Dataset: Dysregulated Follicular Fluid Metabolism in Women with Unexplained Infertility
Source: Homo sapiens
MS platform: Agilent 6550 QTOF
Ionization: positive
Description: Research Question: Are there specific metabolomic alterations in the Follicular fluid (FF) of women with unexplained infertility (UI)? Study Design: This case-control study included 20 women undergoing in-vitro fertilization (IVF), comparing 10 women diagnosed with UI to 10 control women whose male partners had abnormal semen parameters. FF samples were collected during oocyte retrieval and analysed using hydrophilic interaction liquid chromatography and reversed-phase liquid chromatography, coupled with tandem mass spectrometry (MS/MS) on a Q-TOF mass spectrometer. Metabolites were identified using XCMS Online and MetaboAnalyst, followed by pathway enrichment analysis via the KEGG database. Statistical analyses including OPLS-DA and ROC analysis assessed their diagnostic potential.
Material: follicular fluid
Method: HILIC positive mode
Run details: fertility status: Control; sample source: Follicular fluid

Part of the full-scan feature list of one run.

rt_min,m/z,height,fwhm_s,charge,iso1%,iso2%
10.36,316.1724,2.7e3,24,-,-,-
10.50,446.0493,1.1e3,36,-,-,-
10.57,402.2076,2.7e3,25,-,-,-
10.57,176.9595,2.6e3,36,-,-,-
10.57,236.9260,1.9e3,30,-,-,-
10.70,153.0384,1.2e3,17,-,-,-
10.76,711.0634,9.2e2,44,-,-,-
10.76,347.9499,8.4e2,36,-,-,-
10.86,328.1358,3.9e3,30,-,-,-
10.86,128.0689,3.6e3,29,-,-,-
10.86,194.9708,2.4e3,360,-,-,-
10.86,253.0103,1.6e3,118,-,-,-
10.86,713.0597,1.3e3,49,-,-,-
10.86,282.1148,1.3e3,53,-,-,-
10.91,163.0408,8.2e3,38,-,-,-
10.91,161.0245,3.0e3,33,-,-,-
10.91,114.0536,2.3e3,33,-,-,-
10.91,188.0889,2.2e3,75,-,-,-
10.91,189.0575,1.9e3,37,-,-,-
10.91,101.0039,1.9e3,17,-,-,-
10.91,255.0320,1.8e3,26,-,-,-
10.91,118.9966,1.7e3,101,-,-,-
10.91,104.0160,1.5e3,26,-,-,-
10.99,133.0295,1.1e4,38,-,-,-
10.99,340.9951,5.6e3,29,-,-,-
10.99,237.0225,5.5e3,34,-,-,-
10.99,359.0055,4.9e3,29,1,34,-
10.99,304.1723,4.8e3,25,-,-,-
10.99,171.0466,4.4e3,29,-,-,-
10.99,145.0297,4.1e3,38,-,-,-
10.99,205.0859,3.6e3,102,-,-,-
10.99,103.0195,3.5e3,38,-,-,-
10.99,201.0945,3.3e3,26,-,-,-
10.99,118.0003,3.2e3,38,-,-,-
10.99,412.0529,2.7e3,29,-,-,-
10.99,132.0159,2.7e3,29,-,-,-
10.99,213.1192,2.1e3,25,-,-,-
10.99,308.0877,1.8e3,113,-,-,-
10.99,358.0086,1.7e3,26,-,-,-
10.99,174.0640,1.5e3,37,-,-,-
10.99,148.0467,1.4e3,33,-,-,-
10.99,339.9990,1.4e3,26,-,-,-
10.99,380.0442,1.2e3,25,-,-,-
11.04,298.0499,9.6e3,17,-,-,-
11.04,127.0485,7.4e3,20,-,-,-
11.04,203.0507,6.0e3,30,-,-,-
11.04,310.1458,4.3e3,38,-,-,-
11.04,246.0778,4.2e3,54,-,-,-
11.04,175.0398,3.5e3,37,-,-,-
11.04,102.0536,3.3e3,42,-,-,-
11.04,144.0635,3.2e3,33,-,-,-
11.04,417.0081,3.1e3,20,-,-,-
11.04,233.0814,2.6e3,62,-,-,-
11.04,405.0981,2.3e3,30,-,-,-
11.04,120.0636,2.1e3,39,-,-,-
11.04,365.1036,2.1e3,29,-,-,-
11.04,134.0279,1.8e3,29,-,-,-
11.04,244.1180,1.8e3,50,-,-,-
11.04,319.0770,1.5e3,33,-,-,-
11.04,287.1033,1.4e3,46,-,-,-
11.04,120.9939,1.3e3,29,-,-,-
11.04,194.0519,1.2e3,25,-,-,-
11.04,404.1012,1.1e3,33,-,-,-
11.04,122.0953,1.0e3,37,-,-,-
11.04,158.0375,9.7e2,17,-,-,-
11.14,219.0854,9.9e3,28,-,-,-
11.14,454.1174,7.3e3,25,-,-,-
11.14,360.0941,6.5e3,28,-,-,-
11.14,432.1483,5.1e3,30,-,-,-
11.14,266.1197,3.2e3,37,-,-,-
11.14,319.0444,3.0e3,25,-,-,-
11.14,379.1019,2.8e3,25,-,-,-
11.14,423.1064,2.8e3,25,-,-,-
11.14,101.0712,2.3e3,71,-,-,-
11.14,393.1170,2.2e3,25,-,-,-
11.14,263.0182,2.0e3,30,-,-,-
11.14,310.1628,2.0e3,46,-,-,-
11.14,151.0854,1.9e3,153,-,-,-
11.14,220.0836,1.6e3,20,-,-,-
11.14,337.0545,1.5e3,20,-,-,-
11.14,282.1512,1.3e3,37,-,-,-
11.14,406.1518,1.1e3,16,-,-,-
11.19,281.0286,8.8e3,33,-,-,-
11.19,305.0651,4.0e3,25,-,-,-
11.19,463.1006,2.9e3,22,-,-,-
11.19,277.1110,2.9e3,66,-,-,-
11.19,238.9822,2.4e3,33,-,-,-
11.19,280.0321,2.0e3,25,-,-,-
11.19,201.1207,1.8e3,334,-,-,-
11.19,115.0852,1.8e3,340,-,-,-
11.19,471.0885,1.7e3,20,-,-,-
11.19,431.1516,1.3e3,20,-,-,-
11.19,140.1156,9.7e2,34,-,-,-
11.27,132.9712,7.4e3,104,-,-,-
11.27,191.0127,7.3e3,83,-,-,-
11.27,312.1084,2.8e3,16,-,-,-
11.27,291.1143,2.6e3,62,-,-,-
11.27,143.0791,1.9e3,331,-,-,-
11.27,127.0715,1.6e3,120,-,-,-
11.27,268.1169,1.1e3,42,-,-,-
11.33,346.1396,8.8e3,54,1,23,-
11.33,250.9852,7.2e3,45,-,-,-
11.33,548.2313,3.3e3,53,1,36,-
11.33,436.1873,2.5e3,67,-,-,-
11.33,316.1725,2.4e3,20,-,-,-
11.33,496.2415,2.2e3,66,-,-,-
11.33,417.1757,2.0e3,329,-,-,-
11.33,239.1446,1.9e3,236,-,-,-
11.33,293.1140,1.9e3,206,-,-,-
11.33,227.1743,1.8e3,227,-,-,-
11.33,339.1602,1.4e3,58,-,-,-
11.33,533.2688,1.4e3,57,-,-,-
11.33,361.1556,1.3e3,28,-,-,-
11.33,611.2815,1.2e3,55,-,-,-
11.33,308.7595,1.2e3,20,-,-,-
11.33,190.9292,1.2e3,59,-,-,-
11.33,142.0944,1.2e3,41,-,-,-
11.33,231.1456,1.0e3,20,-,-,-
11.33,482.4000,9.5e2,75,-,-,-
11.41,100.0754,8.8e3,63,-,-,-
11.41,276.0992,6.2e3,33,-,-,-
11.41,162.0723,2.4e3,21,-,-,-
11.41,241.1256,1.8e3,53,-,-,-
11.41,273.0878,1.6e3,59,-,-,-
11.41,453.2397,1.5e3,41,-,-,-
11.41,325.1404,1.5e3,84,-,-,-
11.41,167.1160,1.5e3,194,-,-,-
11.41,410.2180,1.3e3,50,-,-,-
11.41,179.1170,1.2e3,111,-,-,-
11.41,614.4787,9.0e2,33,-,-,-
11.47,190.0303,3.1e3,364,-,-,-
11.47,366.0839,2.3e3,95,-,-,-
11.47,438.2388,1.8e3,63,-,-,-
11.47,165.1366,1.4e3,95,-,-,-
11.47,163.0750,1.1e3,24,-,-,-
11.54,302.1568,7.2e3,21,-,-,-
11.54,252.1056,6.4e3,16,-,-,-
11.54,309.1796,3.3e3,94,-,-,-
11.54,324.1561,2.6e3,103,-,-,-
11.54,481.1822,2.6e3,122,-,-,-
11.54,197.1287,2.1e3,340,-,-,-
11.54,325.1772,1.7e3,54,-,-,-
11.54,187.0859,1.5e3,70,-,-,-
11.54,370.2010,1.3e3,20,-,-,-
11.54,854.5759,1.2e3,82,-,-,-
11.54,378.1674,1.2e3,87,-,-,-
11.54,278.1137,1.2e3,20,-,-,-
11.54,275.2738,1.1e3,71,-,-,-
11.54,265.1533,9.6e2,74,-,-,-
11.60,391.1671,5.7e3,21,-,-,-
11.60,224.0898,4.1e3,24,-,-,-
11.60,148.0941,2.6e3,16,-,-,-
11.60,202.2253,1.6e3,208,-,-,-
11.60,107.0484,1.3e3,192,-,-,-
11.60,436.2213,1.2e3,36,-,-,-
11.60,246.2401,1.1e3,57,-,-,-
11.60,449.2469,1.1e3,41,-,-,-
11.60,123.0893,1.0e3,103,-,-,-
11.60,414.3163,8.8e2,20,-,-,-
11.68,155.1160,3.1e3,391,-,-,-
11.68,160.1310,3.0e3,337,-,-,-
11.68,193.1312,2.7e3,371,-,-,-
11.68,376.1856,2.3e3,326,-,-,-
11.68,254.1412,2.1e3,104,-,-,-
11.68,460.2133,1.9e3,20,-,-,-
11.68,426.8949,1.2e3,37,-,-,-
11.74,136.0595,2.0e3,92,-,-,-
11.74,370.2055,1.9e3,74,-,-,-
11.74,335.1002,1.3e3,46,-,-,-
11.74,413.2596,1.2e3,45,-,-,-
11.74,247.1647,1.2e3,90,-,-,-
11.74,182.0811,1.1e3,21,-,-,-
11.74,168.1366,1.1e3,57,-,-,-
11.74,122.0948,1.0e3,37,-,-,-
11.82,332.1600,6.2e3,412,-,-,-
11.82,261.1252,1.8e3,128,-,-,-
11.82,310.1585,1.8e3,36,-,-,-
11.82,436.2504,1.7e3,53,-,-,-
11.82,155.0796,1.3e3,92,-,-,-
11.82,203.0504,9.8e2,29,-,-,-
11.88,380.2157,2.2e3,69,-,-,-
11.88,373.2405,1.5e3,21,-,-,-
11.88,455.2654,1.2e3,50,-,-,-
11.88,273.0053,1.1e3,57,-,-,-
11.88,110.0952,8.7e2,32,-,-,-
11.95,195.1471,2.9e3,341,-,-,-
11.95,344.1641,2.7e3,115,-,-,-
11.95,188.0337,1.4e3,172,-,-,-
11.95,349.1576,1.4e3,107,-,-,-
11.95,101.0939,1.3e3,32,-,-,-
11.95,267.1693,1.1e3,41,-,-,-
11.95,579.3137,9.4e2,36,-,-,-
11.95,244.1226,9.3e2,20,-,-,-
12.02,325.1842,1.7e3,25,-,-,-
12.10,255.0984,5.7e3,21,-,-,-
12.10,242.1001,2.4e3,20,-,-,-
12.10,172.1307,2.0e3,25,-,-,-
12.10,333.1755,1.8e3,140,-,-,-
12.16,131.1606,7.1e3,373,-,-,-
12.16,121.0378,6.7e3,45,-,-,-
